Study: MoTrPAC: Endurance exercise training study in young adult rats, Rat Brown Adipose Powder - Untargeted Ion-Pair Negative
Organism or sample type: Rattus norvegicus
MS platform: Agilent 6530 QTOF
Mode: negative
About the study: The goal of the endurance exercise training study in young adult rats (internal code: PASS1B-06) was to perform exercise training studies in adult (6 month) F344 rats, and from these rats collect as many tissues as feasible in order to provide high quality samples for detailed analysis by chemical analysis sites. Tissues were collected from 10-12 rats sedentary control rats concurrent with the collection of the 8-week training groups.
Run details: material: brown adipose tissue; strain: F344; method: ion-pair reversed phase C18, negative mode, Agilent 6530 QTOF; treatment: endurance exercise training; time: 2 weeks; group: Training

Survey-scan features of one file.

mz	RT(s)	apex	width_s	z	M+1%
532.922	10	3.2e3	49	-	-
119.036	16	3.2e3	8	-	-
514.955	20	2.7e3	47	-	-
452.914	27	2.7e3	10	-	-
494.935	28	2.4e3	48	-	-
538.993	32	2.8e3	13	-	-
622.971	32	2.8e3	44	-	-
574.957	33	3.2e3	14	-	-
616.928	33	3.2e3	27	-	-
600.954	38	2.6e3	43	-	-
484.971	41	2.3e3	32	-	-
574.952	43	3.5e3	52	-	-
544.997	43	2.5e3	8	-	-
442.970	43	2.4e3	32	-	-
618.923	46	2.4e3	46	-	-
698.938	48	2.5e3	47	-	-
966.002	49	1.0e4	4	-	-
1051.947	49	6.0e3	3	-	-
634.884	49	2.4e3	23	-	-
119.036	49	2.3e3	5	-	-
358.966	49	2.3e3	10	-	-
210.923	51	2.7e3	47	-	-
492.954	57	3.0e3	8	-	-
216.854	57	2.9e3	9	-	-
569.026	60	1.3e4	6	-	-
602.990	60	1.2e4	5	-	-
856.950	64	1.0e4	5	-	-
1132.924	64	7.8e3	7	-	-
774.944	64	7.3e3	7	-	-
683.986	64	5.3e3	9	-	-
991.906	65	1.2e4	7	-	-
452.939	65	9.9e3	7	-	-
1089.887	65	9.1e3	6	-	-
798.942	65	8.2e3	7	-	-
716.935	65	8.1e3	7	-	-
977.930	65	8.1e3	7	1	82
879.948	65	7.8e3	7	1	84
896.922	65	7.6e3	7	-	-
354.958	65	7.4e3	7	-	-
961.955	65	6.1e3	7	-	-
1174.896	65	5.7e3	9	-	-
1060.937	65	4.8e3	7	-	-
224.032	65	4.3e3	7	-	-
1043.961	65	4.0e3	7	-	-
1196.928	65	3.7e3	7	-	-
1179.942	66	3.2e3	6	-	-
1171.910	67	1.2e4	4	-	-
895.048	67	9.4e3	6	-	-
1073.025	68	1.2e4	7	-	-
1155.028	68	1.1e4	7	-	-
533.067	68	1.1e4	6	-	-
1139.051	68	1.0e4	6	-	-
909.015	68	1.0e4	7	-	-
631.048	68	9.8e3	6	-	-
797.058	68	9.7e3	6	-	-
617.954	68	8.5e3	7	-	-
721.016	68	8.0e3	7	-	-
705.041	68	7.9e3	7	-	-
601.979	68	7.8e3	11	-	-
715.057	68	7.6e3	7	-	-
1173.006	68	6.8e3	7	-	-
885.027	68	6.5e3	7	-	-
729.030	68	6.5e3	7	-	-
863.086	68	5.6e3	7	-	-
983.006	68	5.6e3	10	-	-
701.039	68	4.6e3	7	-	-
241.003	68	4.1e3	7	-	-
1097.951	68	3.7e3	7	-	-
967.028	68	3.3e3	7	-	-
239.077	73	9.1e3	4	-	-
268.104	73	2.6e3	5	-	-
325.126	74	7.7e3	3	-	-
127.052	74	2.8e3	5	-	-
750.197	75	6.8e3	3	-	-
721.175	75	3.3e3	5	-	-
758.151	76	1.2e4	5	-	-
589.093	76	1.1e4	5	-	-
714.108	76	8.6e3	4	-	-
339.064	76	4.0e3	7	-	-
459.141	76	3.2e3	7	-	-
971.208	76	2.9e3	5	-	-
741.146	77	1.2e4	4	1	33
299.104	77	5.7e3	4	-	-
503.048	77	3.8e3	4	-	-
304.072	77	3.6e3	8	-	-
998.241	77	3.2e3	4	-	-
394.104	77	2.7e3	9	-	-
720.163	78	4.9e3	4	-	-
111.948	78	3.5e3	8	-	-
491.116	78	3.0e3	5	-	-
81.955	78	2.6e3	7	-	-
466.124	79	1.2e4	5	1	15
255.078	80	1.1e4	3	-	-
387.165	80	1.1e4	5	-	-
366.110	80	1.0e4	3	-	-
905.383	80	9.4e3	4	-	-
286.062	80	5.1e3	6	-	-
426.131	80	4.7e3	4	-	-
131.082	80	3.6e3	8	-	-
298.116	80	3.5e3	5	-	-
964.306	80	2.5e3	5	-	-
261.132	81	1.2e4	4	-	-
310.126	81	1.0e4	5	-	-
1045.010	81	9.8e3	4	1	19
708.223	81	8.2e3	4	-	-
396.120	81	8.2e3	4	-	-
714.277	81	7.7e3	5	-	-
118.052	81	7.0e3	7	-	-
291.045	81	6.0e3	5	-	-
277.059	81	5.3e3	5	-	-
174.090	81	4.8e3	6	-	-
166.030	81	4.7e3	4	-	-
472.179	81	3.6e3	4	-	-
328.127	81	2.3e3	4	-	-
556.212	82	6.8e3	3	1	28
283.114	82	6.3e3	5	-	-
411.096	82	5.4e3	5	-	-
410.146	82	5.0e3	4	-	-
189.088	82	4.1e3	4	-	-
478.111	82	3.5e3	6	-	-
157.038	82	3.0e3	4	-	-
359.152	83	1.1e4	6	-	-
98.008	83	6.7e3	4	-	-
114.057	83	5.5e3	6	-	-
169.008	83	5.3e3	4	-	-
271.106	83	4.3e3	9	-	-
455.085	83	2.6e3	4	-	-
354.141	83	2.5e3	4	-	-
173.094	84	1.1e4	4	-	-
313.129	84	8.8e3	4	-	-
59.015	84	8.1e3	12	-	-
437.078	84	2.9e3	4	-	-
304.078	84	2.4e3	5	-	-
168.044	85	9.7e3	15	-	-
552.168	85	5.8e3	4	-	-
307.074	85	4.5e3	7	-	-
396.129	85	3.8e3	3	-	-
269.124	85	3.8e3	5	-	-
111.009	85	3.1e3	9	-	-
245.078	85	2.8e3	4	-	-
203.103	85	2.6e3	7	-	-
293.062	85	2.3e3	8	-	-
406.149	86	8.3e3	6	1	25
464.098	86	8.1e3	5	-	-
281.031	86	6.9e3	5	-	-
359.159	86	6.2e3	4	-	-
243.063	86	6.1e3	8	-	-
121.089	86	5.3e3	8	-	-
142.999	86	4.9e3	11	-	-
418.137	86	4.4e3	6	1	34
605.115	86	4.0e3	14	-	-
103.041	86	3.5e3	5	-	-
333.120	86	3.2e3	5	-	-
982.993	86	3.0e3	38	1	34
211.002	86	2.9e3	6	-	-
417.132	86	2.8e3	7	-	-
289.071	86	2.5e3	7	-	-
173.009	87	1.1e4	11	-	-
279.073	87	9.6e3	11	1	19
99.009	87	8.8e3	10	-	-
331.119	87	7.7e3	7	-	-
349.092	87	5.8e3	10	-	-
112.988	87	5.8e3	10	-	-
296.135	87	5.7e3	8	-	-
412.118	87	4.8e3	9	-	-
239.115	87	4.0e3	15	-	-
351.093	87	3.2e3	6	-	-
316.033	87	2.4e3	11	-	-
545.209	87	2.4e3	5	-	-
274.061	88	8.0e3	10	1	13
388.177	88	5.0e3	6	-	-
129.020	88	4.9e3	10	-	-
343.161	88	4.4e3	5	-	-
431.094	88	4.1e3	9	-	-
611.144	88	3.9e3	10	1	33
413.124	88	3.7e3	9	-	-
488.152	88	3.3e3	8	-	-
434.102	88	3.0e3	7	-	-
260.149	88	2.9e3	8	-	-
232.013	88	2.9e3	11	-	-
290.087	88	2.8e3	8	-	-
432.091	88	2.3e3	12	-	-
287.008	88	2.3e3	23	-	-
198.075	89	9.5e3	11	-	-
356.064	89	4.5e3	9	-	-
145.014	89	3.0e3	10	-	-
470.179	89	2.7e3	7	-	-
337.134	89	2.4e3	10	-	-
313.011	89	2.3e3	11	-	-
452.071	89	2.3e3	7	-	-
355.059	90	3.7e3	12	-	-
214.181	91	2.5e3	22	-	-
292.034	92	4.4e3	12	-	-
361.076	92	2.8e3	10	-	-
456.040	92	2.8e3	9	-	-
314.028	93	4.8e3	14	1	18
506.143	93	3.2e3	8	-	-
810.161	94	2.7e3	11	-	-
669.145	94	2.4e3	13	-	-
222.015	95	4.9e3	17	-	-
647.162	95	2.9e3	7	-	-
643.067	95	2.6e3	5	-	-
627.098	96	3.7e3	8	-	-
318.985	96	3.6e3	6	-	-
486.078	96	3.2e3	15	1	26
303.013	97	1.1e4	11	1	25
466.014	98	3.6e3	5	-	-
460.002	98	2.7e3	10	-	-
444.032	99	5.4e3	8	-	-
337.956	99	3.2e3	9	-	-
379.000	99	2.7e3	10	-	-
477.972	99	2.5e3	7	-	-
255.953	99	2.4e3	11	-	-
319.983	100	6.2e3	11	-	-
400.982	100	4.8e3	8	-	-
383.098	100	3.8e3	6	-	-
474.139	100	3.5e3	5	-	-
298.001	100	2.6e3	18	-	-
481.985	100	2.4e3	9	-	-
419.959	100	2.3e3	11	-	-
318.980	101	2.4e3	10	-	-
401.986	102	3.7e3	11	-	-
333.122	102	3.0e3	11	-	-
243.064	103	6.3e3	7	-	-
193.023	104	2.9e3	8	-	-
245.031	104	2.8e3	7	-	-
269.010	104	2.6e3	7	-	-
282.053	105	6.2e3	5	-	-
195.997	105	2.3e3	4	-	-
211.002	106	4.2e3	10	-	-
553.049	107	3.0e3	11	-	-
559.068	108	7.3e3	8	-	-
413.036	108	6.4e3	7	1	27
312.050	108	6.1e3	9	-	-
295.041	108	6.1e3	9	-	-
233.022	108	5.9e3	8	-	-
484.091	108	5.7e3	7	-	-
287.962	108	3.1e3	9	-	-
482.080	108	2.7e3	6	-	-
581.973	108	2.6e3	20	-	-
573.021	108	2.4e3	11	-	-
491.019	108	2.3e3	10	-	-
477.066	109	1.1e4	8	1	28
406.009	109	8.7e3	9	1	19
324.006	109	8.0e3	11	-	-
495.039	109	7.1e3	8	1	31
328.108	109	6.8e3	8	1	28
401.080	109	6.7e3	7	-	-
326.003	109	5.4e3	11	-	-
566.095	109	4.9e3	7	1	37
311.046	109	4.7e3	10	-	-
577.041	109	4.7e3	7	1	39
394.054	109	4.5e3	10	-	-
483.082	109	3.7e3	7	-	-
490.109	109	3.5e3	7	-	-
206.010	109	3.3e3	24	-	-
641.073	109	3.3e3	6	1	54
653.025	109	3.2e3	7	1	53
648.098	109	3.2e3	6	1	47
584.067	109	3.0e3	6	-	-
565.996	109	2.8e3	14	-	-
572.015	109	2.4e3	11	-	-
493.039	109	2.3e3	9	-	-
335.052	109	2.3e3	7	-	-
93.047	109	2.3e3	11	-	-
663.980	109	2.3e3	10	-	-
488.012	110	7.4e3	10	1	24
563.998	110	5.9e3	11	-	-
476.057	110	3.8e3	10	-	-
570.013	110	3.8e3	12	-	-
659.043	110	3.1e3	10	1	54
571.021	110	2.8e3	10	-	-
635.055	110	2.7e3	6	-	-
735.030	110	2.6e3	5	-	-
568.011	110	2.5e3	14	-	-
486.013	110	2.4e3	10	-	-
470.039	111	9.3e3	10	1	25
552.042	111	4.9e3	9	-	-
481.993	111	4.9e3	12	-	-
263.985	111	4.6e3	11	-	-
286.105	111	3.6e3	10	-	-
523.980	111	2.6e3	11	-	-
634.042	111	2.4e3	7	-	-
647.999	111	2.3e3	9	-	-
464.021	112	4.4e3	15	-	-
61.989	112	3.9e3	16	-	-
646.002	112	3.5e3	11	-	-
546.024	112	3.0e3	13	-	-
628.028	112	2.7e3	12	-	-
503.985	112	2.3e3	10	-	-
469.030	112	2.2e3	25	-	-
143.992	113	5.5e3	19	-	-
483.990	113	2.9e3	15	-	-
485.001	113	2.4e3	15	-	-
560.986	114	2.6e3	13	-	-
658.943	114	2.3e3	7	-	-
281.996	114	2.3e3	26	-	-
496.959	115	2.6e3	7	-	-
434.952	116	4.5e3	18	-	-
656.953	116	4.3e3	17	-	-
146.966	116	4.2e3	25	-	-
396.876	116	2.4e3	16	-	-
394.962	117	3.1e3	19	-	-
598.959	117	3.1e3	15	-	-
632.959	117	2.9e3	16	-	-
518.951	117	2.2e3	14	-	-
534.920	118	2.6e3	5	-	-
368.920	118	2.4e3	12	-	-
552.889	118	2.4e3	14	-	-
316.979	119	7.2e3	25	1	17
400.979	119	4.9e3	19	-	-
474.969	120	9.4e3	17	-	-
392.966	120	6.9e3	19	-	-
592.939	120	3.5e3	16	1	38
640.971	120	3.3e3	16	-	-
590.939	120	2.4e3	9	-	-
545.016	121	5.8e3	16	-	-
321.019	121	3.2e3	11	-	-
340.995	121	3.1e3	16	-	-
614.928	121	3.0e3	15	-	-
532.926	121	3.0e3	19	-	-
578.958	121	2.3e3	18	-	-
556.971	122	1.0e4	16	1	26
398.982	122	9.7e3	20	1	19
516.954	122	5.4e3	17	-	-
562.988	122	4.5e3	16	-	-
414.976	122	4.5e3	12	-	-
387.028	122	4.5e3	26	-	-
478.998	122	4.3e3	5	-	-
492.954	122	3.7e3	16	-	-
232.870	122	3.2e3	14	-	-
334.974	122	3.1e3	12	-	-
572.962	122	2.8e3	9	1	59
296.901	122	2.8e3	16	-	-
315.003	122	2.7e3	11	-	-
534.928	122	2.4e3	6	-	-
738.954	122	2.4e3	14	-	-
654.949	122	2.3e3	17	-	-
610.912	122	2.2e3	12	1	52
480.985	123	1.1e4	18	-	-
374.993	123	1.0e4	19	-	-
135.032	123	9.3e3	12	-	-
456.997	123	8.9e3	16	1	19
538.999	123	7.9e3	16	-	-
397.005	123	6.9e3	8	-	-
638.974	123	6.4e3	16	1	29
375.019	123	6.2e3	7	-	-
416.976	123	5.1e3	16	-	-
422.998	123	4.8e3	16	-	-
574.953	123	4.7e3	17	-	-
250.972	123	4.6e3	9	-	-
332.976	123	4.5e3	8	-	-
621.001	123	4.5e3	16	-	-
580.984	123	4.1e3	15	-	-
510.936	123	3.9e3	15	-	-
576.942	123	3.8e3	17	1	43
505.000	123	3.6e3	17	-	-
674.941	123	3.3e3	14	-	-
720.975	123	3.1e3	16	-	-
374.927	123	2.8e3	17	-	-
644.988	123	2.6e3	14	-	-
732.931	123	2.5e3	16	-	-
662.983	123	2.5e3	12	-	-
596.953	123	2.5e3	7	-	-
410.942	123	2.4e3	14	-	-
554.980	123	2.3e3	22	-	-
498.982	124	5.5e3	13	-	-
305.023	124	4.3e3	18	-	-
627.017	124	3.1e3	15	-	-
496.970	124	3.0e3	6	-	-
378.905	124	3.0e3	13	-	-
658.949	124	2.9e3	9	-	-
232.999	124	2.7e3	10	-	-
703.002	124	2.7e3	15	-	-
614.985	124	2.5e3	17	-	-
210.923	124	2.4e3	23	-	-
476.965	125	5.0e3	20	-	-
482.983	125	5.0e3	18	-	-
558.968	125	4.7e3	16	-	-
223.020	125	2.8e3	20	-	-
550.891	126	2.6e3	17	-	-
477.977	126	2.5e3	16	-	-
442.041	127	4.9e3	5	-	-
360.040	127	3.2e3	5	-	-
524.045	127	2.4e3	6	-	-
202.048	128	2.9e3	10	-	-
378.010	128	2.6e3	10	-	-
438.033	128	2.4e3	14	-	-
338.057	129	1.0e4	7	1	17
262.069	129	7.6e3	9	-	-
420.058	129	5.8e3	9	-	-
356.029	129	4.5e3	10	-	-
360.131	129	2.8e3	4	-	-
491.133	130	7.2e3	11	-	-
449.083	130	3.0e3	9	-	-
218.111	130	2.8e3	26	-	-
513.114	130	2.8e3	8	-	-
509.105	130	2.7e3	10	-	-
415.147	131	6.5e3	9	-	-
405.105	131	5.8e3	9	-	-
